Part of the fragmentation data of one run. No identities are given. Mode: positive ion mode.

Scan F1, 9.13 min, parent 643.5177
Peak m/z	relative abundance
500.4794	100
262.2378	75
518.4926	73
501.4847	37
519.4948	29
280.2508	22
357.1953	17
520.5036	13
263.2412	10
184.8665	10
641.4133	8
625.5080	8
341.2009	7
502.4908	7
284.7979	7
264.2508	5
334.2962	5
256.2473	4

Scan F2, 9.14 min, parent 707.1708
Peak m/z	relative abundance
707.1707	100
357.0583	3
184.8681	2
361.0113	2
355.0573	2
343.2137	1
286.9926	1
284.7979	1
705.4579	1
356.0592	1
431.0740	1
149.1082	1
225.0476	1
339.1830	1
346.7725	1
446.7061	1
371.0944	1
704.5380	1

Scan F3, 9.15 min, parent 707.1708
Peak m/z	relative abundance
707.1707	100
357.0579	2
343.2168	2
285.0002	2
431.0778	1
184.8682	1
360.0177	1
647.4675	1
356.0610	1
284.8012	1
355.0551	1
376.0713	1
287.0060	1
705.4615	1
298.0749	1
371.0878	1
200.9291	1
430.0842	1

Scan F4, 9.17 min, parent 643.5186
Peak m/z	relative abundance
500.4780	100
518.4913	99
262.2378	48
501.4794	47
519.4926	42
280.2484	32
184.8677	22
357.1937	20
520.4967	16
263.2412	15
502.4844	13
341.1963	11
264.2528	10
284.7971	9
375.2084	9
343.2115	7
64.9416	7
281.2548	7

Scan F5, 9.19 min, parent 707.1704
Peak m/z	relative abundance
707.1732	100
184.8665	23
284.7971	9
242.8282	9
705.4645	8
341.1985	8
200.9281	8
226.9303	7
358.1996	7
387.2056	6
645.4450	6
514.6916	5
107.9363	5
401.2173	5
268.8082	5
204.0375	5
371.2121	5
403.0109	5

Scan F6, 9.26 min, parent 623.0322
Peak m/z	relative abundance
623.0319	100
540.0033	89
477.9848	34
558.0157	30
393.9633	20
475.9886	18
455.9818	17
413.9687	12
415.9644	12
541.0071	11
331.9436	10
289.9308	6
351.9509	6
457.9774	6
478.9842	5
291.9255	5
353.9461	4
395.9601	4

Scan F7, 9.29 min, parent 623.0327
Peak m/z	relative abundance
623.0320	100
540.0033	83
477.9845	32
558.0149	28
475.9897	20
393.9634	20
455.9836	16
413.9704	13
415.9657	11
331.9422	10
541.0052	9
457.9778	6
289.9301	6
351.9491	6
269.9209	5
395.9583	5
353.9450	4
478.9838	4

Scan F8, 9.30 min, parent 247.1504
Peak m/z	relative abundance
124.0583	100
148.0618	21
165.0891	13
107.0290	6
123.0568	6
135.9437	5
189.0935	4
163.0794	4
206.1200	4
230.8702	4

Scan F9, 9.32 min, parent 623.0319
Peak m/z	relative abundance
623.0320	100
540.0039	78
477.9850	34
558.0132	26
393.9636	17
475.9890	15
455.9821	14
415.9673	11
331.9443	9
413.9699	9
541.0071	8
351.9509	6
457.9810	5
289.9301	4
353.9465	4
290.9131	4
478.9779	4

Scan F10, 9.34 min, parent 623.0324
Peak m/z	relative abundance
623.0316	100
540.0039	86
477.9854	32
558.0144	25
393.9629	20
475.9878	19
455.9818	18
413.9697	14
415.9656	13
331.9441	11
541.0059	9
289.9288	8
351.9494	6
457.9785	5
353.9464	5
287.9350	5
395.9594	4

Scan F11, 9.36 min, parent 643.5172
Peak m/z	relative abundance
518.4897	100
500.4787	61
262.2377	57
519.4968	36
520.5007	29
501.4842	22
641.4188	21
337.2243	19
341.1980	13
357.1921	11
263.2435	11
502.4990	11
522.5200	11
343.2187	9
200.9314	8
625.5017	8
358.1966	8
373.1927	7

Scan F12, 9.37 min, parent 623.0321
Peak m/z	relative abundance
623.0318	100
540.0037	82
477.9847	31
558.0149	24
393.9625	20
475.9882	18
455.9823	15
415.9656	13
413.9696	12
331.9440	9
541.0069	9
351.9507	9
457.9788	6
289.9300	6
373.9556	4
353.9455	4
395.9583	4
291.9249	4

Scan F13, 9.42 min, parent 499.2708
Peak m/z	relative abundance
499.2724	100
497.3912	33
284.8011	8
184.8696	8
162.8826	3
346.7741	3
285.7993	3
252.8634	2
182.8764	2
497.3143	2
360.2138	2
226.9355	2

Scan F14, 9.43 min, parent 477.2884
Peak m/z	relative abundance
253.0266	100
309.0932	50
365.1581	38
254.0294	13
310.0997	9
147.0939	6
366.1626	5
271.0398	5
184.8679	4
461.2552	3
251.0312	3
327.1022	3
149.0671	3
176.9875	2
328.1050	2
341.1985	2
133.0747	2
307.0944	2

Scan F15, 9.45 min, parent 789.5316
Peak m/z	relative abundance
327.2188	100
181.0255	32
328.2220	21
485.2833	17
486.2864	6
329.2262	3
182.0291	2

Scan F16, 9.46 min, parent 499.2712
Peak m/z	relative abundance
499.2704	100
184.8678	10
284.8000	9
158.9398	9
285.8007	8
226.9361	6
107.9359	6
90.9445	5
497.3907	5
347.7897	5
202.8777	5
137.0726	4
146.9770	4
359.2121	3

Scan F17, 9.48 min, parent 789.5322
Peak m/z	relative abundance
327.2185	100
181.0252	27
328.2214	20
485.2830	15
486.2904	4
329.2225	3

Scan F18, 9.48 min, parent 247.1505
Peak m/z	relative abundance
124.0590	100
148.0615	36
165.0909	15
83.0284	9
95.0559	8
161.0267	4
107.0307	4

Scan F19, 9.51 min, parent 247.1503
Peak m/z	relative abundance
124.0588	100
148.0615	26
107.0278	12
165.0931	6
145.9386	5
212.8554	5
189.0914	4
163.0530	4
83.0225	4
125.0625	3
206.1228	3
245.1357	3

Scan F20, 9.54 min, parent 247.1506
Peak m/z	relative abundance
124.0593	100
148.0626	24
165.0912	13
83.0273	7
125.0625	7
107.0320	5
162.0790	5

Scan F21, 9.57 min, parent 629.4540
Peak m/z	relative abundance
341.1985	100
629.4553	32
342.2022	23
357.2010	6
359.2110	5
343.2093	3
611.4421	3
627.4280	2

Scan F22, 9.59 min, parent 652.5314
Peak m/z	relative abundance
271.2283	100
175.1259	48
147.0915	37
135.0903	31
161.1090	29
149.1087	25
189.1412	21
133.0751	15
201.1427	14
272.2320	14
215.1611	14
163.1236	13
229.1768	13
119.0564	13
137.1044	13
159.0923	11
121.0726	11
107.0552	9

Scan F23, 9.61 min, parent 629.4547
Peak m/z	relative abundance
341.1986	100
629.4537	39
342.2016	20
357.1974	6
359.2087	5
165.0290	4
627.4419	3
184.8692	3
313.1991	3
343.2092	3
340.1871	3

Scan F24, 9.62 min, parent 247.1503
Peak m/z	relative abundance
124.0589	100
125.0624	12
148.0614	11
135.9462	9
83.0281	5
117.9322	5
107.0312	5
105.0406	5

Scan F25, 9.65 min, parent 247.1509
Peak m/z	relative abundance
124.0592	100
148.0614	19
107.0307	13
125.0602	7
165.0879	5
212.8642	5

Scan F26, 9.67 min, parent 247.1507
Peak m/z	relative abundance
124.0583	100
148.0632	19
165.0910	12
80.9114	6
83.0261	6
166.0887	5
151.0318	4
107.0280	4
125.0599	4
151.9568	3

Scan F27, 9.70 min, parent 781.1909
Peak m/z	relative abundance
781.1913	100
355.0586	4
357.0597	4
299.0532	4
356.0649	2
371.0918	2
373.0916	2
431.0773	2
300.0565	1
359.0181	1
281.0367	1
342.7629	1
107.9365	1
225.0232	1
284.7989	1
223.0432	1
184.8658	1
343.0012	1

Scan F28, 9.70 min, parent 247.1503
Peak m/z	relative abundance
124.0590	100
148.0628	14
125.0612	11
165.0901	6
107.0289	6
83.0270	6
80.9133	4
166.0941	4
160.0648	4
176.8378	4

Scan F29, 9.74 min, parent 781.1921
Peak m/z	relative abundance
781.1870	100
216.9027	20
284.8033	17
779.5194	12
285.7965	9
252.8554	8
175.1296	6
226.9373	6
779.4412	6
107.9377	6
193.0617	6
446.7313	5
611.4419	5
180.0922	5
184.0487	5
223.0351	5
190.8815	5
643.4506	5

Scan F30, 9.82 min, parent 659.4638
Peak m/z	relative abundance
659.4696	100
389.2239	33
357.1938	24
284.8018	19
657.4667	16
158.9395	15
285.8019	11
387.2054	11
358.1925	10
359.2100	10
184.8648	9
352.7991	8
391.2326	8
341.1947	7
390.2264	7
356.1817	6
343.2115	6
329.1986	6

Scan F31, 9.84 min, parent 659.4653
Peak m/z	relative abundance
659.4673	100
389.2228	28
357.1937	22
355.1771	20
387.2089	18
657.4481	17
158.9409	9
390.2259	8
345.1571	7
249.1362	7
284.8029	7
200.9310	6
226.9336	6
657.5397	5
90.9444	5
625.4309	5
339.1813	5
356.1885	4

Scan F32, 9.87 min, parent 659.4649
Peak m/z	relative abundance
659.4656	100
357.1955	28
389.2242	18
387.2078	9
388.2042	6
284.8002	6
355.1825	5
249.1299	5
657.4537	5
158.9367	5
226.9323	5
184.8684	5
341.2029	4
358.2021	4
657.3740	4
373.1903	3
283.1534	3
204.0521	3

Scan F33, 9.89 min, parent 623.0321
Peak m/z	relative abundance
623.0330	100
540.0038	95
477.9849	33
558.0150	26
393.9636	21
475.9888	18
455.9820	16
413.9701	14
415.9660	12
331.9441	11
541.0069	11
351.9499	7
289.9317	7
457.9779	6
353.9457	5
269.9215	4
125.9636	4
478.9861	4

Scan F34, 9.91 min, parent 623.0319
Peak m/z	relative abundance
623.0317	100
540.0038	81
477.9846	32
558.0151	24
393.9632	20
475.9895	17
455.9829	15
413.9697	11
331.9437	10
415.9657	10
541.0076	9
289.9307	7
351.9521	6
478.9833	5
457.9826	4
269.9227	4
353.9458	3
559.0163	3

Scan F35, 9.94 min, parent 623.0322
Peak m/z	relative abundance
623.0324	100
540.0036	80
477.9857	32
558.0143	29
475.9882	18
393.9644	18
455.9820	17
415.9675	12
413.9707	11
541.0049	10
331.9434	9
351.9494	8
289.9311	6
457.9791	6
373.9546	4
329.9480	4
353.9460	4
478.9860	4

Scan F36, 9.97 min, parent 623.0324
Peak m/z	relative abundance
623.0320	100
540.0028	82
558.0138	29
477.9836	29
475.9883	19
393.9624	18
455.9826	14
413.9697	13
415.9664	10
331.9423	9
541.0103	9
351.9494	6
457.9791	5
289.9305	5
329.9469	4
395.9576	4
290.9142	4
353.9460	3

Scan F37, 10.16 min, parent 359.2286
Peak m/z	relative abundance
359.2292	100
357.1954	16
184.8676	7
190.8798	6
301.1986	6
132.9598	6
90.9441	6
119.0559	6
245.0554	4

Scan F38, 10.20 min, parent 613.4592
Peak m/z	relative abundance
325.2021	100
613.4587	91
326.2041	21
282.2675	15
611.4507	13
184.8675	9
158.9418	8
216.9043	7
310.3022	7
107.9389	6
175.0130	6
343.2213	6
345.1712	6
327.2236	5
226.9322	5
610.6794	5
140.9487	5
359.0289	5

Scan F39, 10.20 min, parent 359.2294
Peak m/z	relative abundance
359.2292	100
357.1907	19
90.9434	8
184.8662	7
107.0541	6
135.0887	5
219.1194	5
357.2520	4

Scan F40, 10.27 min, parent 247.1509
Peak m/z	relative abundance
124.0586	100
148.0628	22
165.0909	16
125.0642	7
135.9420	6
83.0257	5
107.0301	5
145.9457	5
80.9120	5
116.9293	4

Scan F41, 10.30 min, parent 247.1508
Peak m/z	relative abundance
124.0587	100
148.0611	22
135.9420	11
107.0304	9
80.9140	8
120.9400	7
230.8712	7
189.0949	5
149.0718	5

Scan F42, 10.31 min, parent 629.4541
Peak m/z	relative abundance
341.1980	100
629.4551	58
342.2046	19
357.1935	18
359.2121	15
158.9392	10
226.9343	8
90.9424	7
611.4461	6
627.4872	5
360.2122	5
343.2075	5
573.4944	4
237.0909	4
627.4480	4
585.5250	4
344.2168	4
313.2046	3

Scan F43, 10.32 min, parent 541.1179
Peak m/z	relative abundance
541.1183	100
301.0475	4
299.0487	4
300.0480	3
283.0344	3
281.0384	2
417.0341	2
149.0189	2
302.0484	1
282.0397	1
147.0410	1
167.0326	1
346.9649	1
149.0390	1
344.9669	1
151.0192	1
282.2635	1
328.9573	1

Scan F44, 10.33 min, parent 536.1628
Peak m/z	relative abundance
299.0491	100
281.0371	52
149.0205	34
167.0329	23
300.0487	21
344.9673	20
147.0399	20
415.0307	18
282.2666	16
359.0192	15
301.0463	14
239.0760	14
282.0385	13
221.0676	8
223.0443	8
416.0304	8
283.0366	8
225.0243	7

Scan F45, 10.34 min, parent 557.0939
Peak m/z	relative abundance
282.2648	100
90.9438	85
557.0939	73
509.5070	72
254.2313	60
184.8654	59
107.9339	50
555.2720	50
284.7993	49
226.9339	41
123.0109	36
352.7919	36
510.5071	35
225.2130	32
181.0569	31
320.0898	31
480.2207	31
255.2375	30

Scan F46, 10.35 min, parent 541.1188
Peak m/z	relative abundance
541.1187	100
301.0509	6
281.0362	4
299.0500	3
300.0443	3
346.9629	3
282.2668	2
149.0196	2
147.0387	2
373.1901	2
150.0216	2
200.9308	2
300.3148	2
167.0325	2
204.0444	2
134.9744	2
418.0244	2
149.0368	2

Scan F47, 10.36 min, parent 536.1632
Peak m/z	relative abundance
299.0488	100
282.2671	46
149.0209	31
167.0332	28
300.0495	24
147.0407	23
281.0358	20
282.0395	18
533.4878	13
225.0259	12
301.0463	12
299.2913	11
359.0197	11
415.0244	11
223.0456	10
533.3526	10
283.2662	10
283.0283	8

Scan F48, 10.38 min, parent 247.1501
Peak m/z	relative abundance
124.0592	100
148.0639	14
135.9413	10
107.0273	9
165.0902	8
178.0703	5
117.9287	4

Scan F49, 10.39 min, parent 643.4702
Peak m/z	relative abundance
643.4703	100
341.2016	49
373.2258	21
371.2095	17
355.1787	11
200.9330	11
327.2246	11
226.9366	10
641.5502	10
343.2040	10
587.5454	9
315.1748	7
640.4034	7
342.1999	7
340.2000	6
369.1876	6
611.4523	6
281.1227	6

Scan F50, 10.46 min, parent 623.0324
Peak m/z	relative abundance
623.0309	100
540.0049	87
477.9858	35
558.0161	25
393.9631	22
455.9818	20
413.9707	19
475.9886	17
331.9423	13
415.9645	13
541.0067	10
289.9302	10
351.9489	7
457.9784	6
395.9571	5
353.9482	4
352.9359	4
478.9871	4

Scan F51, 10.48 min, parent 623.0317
Peak m/z	relative abundance
623.0316	100
540.0040	79
477.9850	30
558.0152	29
475.9875	18
393.9629	18
455.9839	15
413.9712	14
415.9646	11
331.9431	10
541.0046	10
457.9776	8
351.9512	8
289.9299	7
353.9475	6
395.9607	5
290.9135	5
333.9398	4

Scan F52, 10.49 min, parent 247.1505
Peak m/z	relative abundance
124.0594	100
148.0625	21
165.0889	12
135.9434	10
125.0581	7
80.9136	6
188.9927	5
132.9625	5
176.0925	5
204.8401	5

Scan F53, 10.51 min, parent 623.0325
Peak m/z	relative abundance
623.0309	100
540.0048	78
477.9825	29
558.0145	24
455.9841	20
393.9645	19
475.9907	17
415.9677	13
541.0064	13
331.9417	11
413.9689	10
395.9582	7
351.9506	6
289.9300	5
457.9823	5
373.9568	5
559.0187	4
125.9646	4

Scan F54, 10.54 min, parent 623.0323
Peak m/z	relative abundance
623.0311	100
540.0034	92
477.9849	38
558.0149	25
475.9895	22
393.9616	19
455.9832	18
413.9669	14
415.9643	12
541.0065	10
457.9724	9
351.9545	8
331.9414	7
289.9280	7
353.9475	6
125.9627	5
333.9412	4
274.9202	4

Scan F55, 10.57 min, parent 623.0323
Peak m/z	relative abundance
623.0328	100
540.0027	70
477.9856	28
558.0159	21
393.9628	18
413.9725	14
475.9851	12
455.9851	12
541.0070	9
415.9676	8
331.9430	7
289.9302	6
478.9831	6
351.9489	4
353.9434	4
333.9403	4
373.9583	4
395.9572	4

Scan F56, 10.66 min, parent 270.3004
Peak m/z	relative abundance
270.3004	100
186.2008	26
226.2359	23
184.1841	7
69.0356	4
184.8684	3
227.2382	3
112.0924	3

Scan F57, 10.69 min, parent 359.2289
Peak m/z	relative abundance
359.2293	100
357.1969	23
90.9437	19
138.0384	4
121.0717	4

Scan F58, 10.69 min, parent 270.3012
Peak m/z	relative abundance
270.3000	100
186.1998	47
226.2349	19
204.0412	9
227.2371	7
102.0975	6
184.1825	6
132.9588	5
123.0878	4

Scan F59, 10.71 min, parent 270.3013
Peak m/z	relative abundance
270.3012	100
186.1992	25
226.2347	20
187.2024	5
100.0456	4
204.0411	4
227.2343	4
102.0978	3
226.2056	3
184.1846	3

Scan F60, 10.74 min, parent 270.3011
Peak m/z	relative abundance
270.3010	100
186.1992	38
226.2342	25
187.2026	9
204.0452	6
227.2382	3
268.2458	3
114.0979	3
173.0528	3

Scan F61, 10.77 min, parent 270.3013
Peak m/z	relative abundance
270.3008	100
186.2003	33
226.2354	17
187.2040	5
268.2509	4
227.2369	3
102.0937	3
132.9606	3
254.2350	3

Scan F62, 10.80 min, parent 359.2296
Peak m/z	relative abundance
359.2290	100
90.9443	16
357.1999	11
161.0722	5
189.0287	5
172.0700	4
156.9636	4

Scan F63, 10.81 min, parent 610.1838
Peak m/z	relative abundance
355.0609	100
299.0497	39
239.0792	39
356.0609	37
284.9967	37
221.0651	20
357.0589	18
149.0204	16
281.0380	15
240.0819	11
415.0314	10
300.0481	10
285.9960	10
167.0331	8
344.9644	8
147.0417	8
400.9823	8
200.9333	7

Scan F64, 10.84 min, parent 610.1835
Peak m/z	relative abundance
355.0603	100
239.0774	37
299.0491	34
356.0601	32
284.9964	29
221.0659	24
357.0596	18
149.0195	18
281.0373	16
418.9898	15
266.9835	14
400.9787	13
167.0325	11
285.9984	10
300.0486	10
147.0395	10
415.0286	9
240.0806	6

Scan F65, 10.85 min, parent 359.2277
Peak m/z	relative abundance
359.2299	100
357.1912	13
90.9442	11
158.9418	5
179.0859	3
219.1160	3
227.0072	3

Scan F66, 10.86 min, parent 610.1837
Peak m/z	relative abundance
355.0600	100
284.9960	39
239.0784	38
299.0486	38
356.0610	35
221.0668	24
357.0583	19
149.0198	17
281.0378	15
266.9856	14
167.0324	13
73.0109	11
147.0402	11
400.9771	11
418.9883	11
415.0290	10
300.0515	9
285.9962	8

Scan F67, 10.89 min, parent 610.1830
Peak m/z	relative abundance
355.0604	100
299.0490	55
284.9972	53
239.0791	46
356.0638	35
167.0319	32
608.6674	29
149.0208	27
200.9324	26
221.0647	26
357.0594	25
400.9763	17
281.0382	16
285.9961	16
266.9844	15
415.0319	13
418.9855	12
226.9341	12

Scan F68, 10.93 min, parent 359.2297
Peak m/z	relative abundance
359.2312	100
90.9428	17
357.1966	16
158.9404	9
145.0777	6
222.9566	5
357.2541	5
141.0656	4
150.9807	4
303.1444	4
339.1788	4

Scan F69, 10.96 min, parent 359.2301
Peak m/z	relative abundance
359.2299	100
90.9438	26
357.1941	24
158.9399	15
253.1775	7
357.2360	6
263.1313	5
97.0338	5

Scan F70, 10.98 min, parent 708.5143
Peak m/z	relative abundance
607.3909	100
551.3271	96
495.2623	73
663.4559	70
608.3955	44
664.4572	40
552.3315	36
496.2670	27
439.1990	14
609.3970	11
665.4609	9
553.3327	6
497.2654	6
440.1983	4
200.9326	3

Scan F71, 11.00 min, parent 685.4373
Peak m/z	relative abundance
685.4377	100

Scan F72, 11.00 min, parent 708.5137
Peak m/z	relative abundance
607.3907	100
551.3264	94
495.2626	83
663.4554	81
608.3939	42
664.4581	38
552.3309	37
496.2653	24
439.1983	14
609.3985	10
665.4604	8
553.3337	6
440.2005	4
497.2686	3
383.1350	2

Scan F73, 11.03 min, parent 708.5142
Peak m/z	relative abundance
551.3271	100
607.3904	96
495.2630	84
663.4548	74
552.3303	40
608.3936	40
664.4576	36
496.2662	26
439.1977	14
665.4620	8
609.3979	8
553.3331	6
440.2021	5
497.2694	4
383.1341	2

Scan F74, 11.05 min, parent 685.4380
Peak m/z	relative abundance
685.4378	100

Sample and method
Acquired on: maXis
Method: C18 reverse phase, ESI positive, maXis
Material: cembrane diterpene reference compounds
Run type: standard
Extract: dichloromethane-methanol (1:1)
Data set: Sarcophyton coral samples from Palau
Keywords: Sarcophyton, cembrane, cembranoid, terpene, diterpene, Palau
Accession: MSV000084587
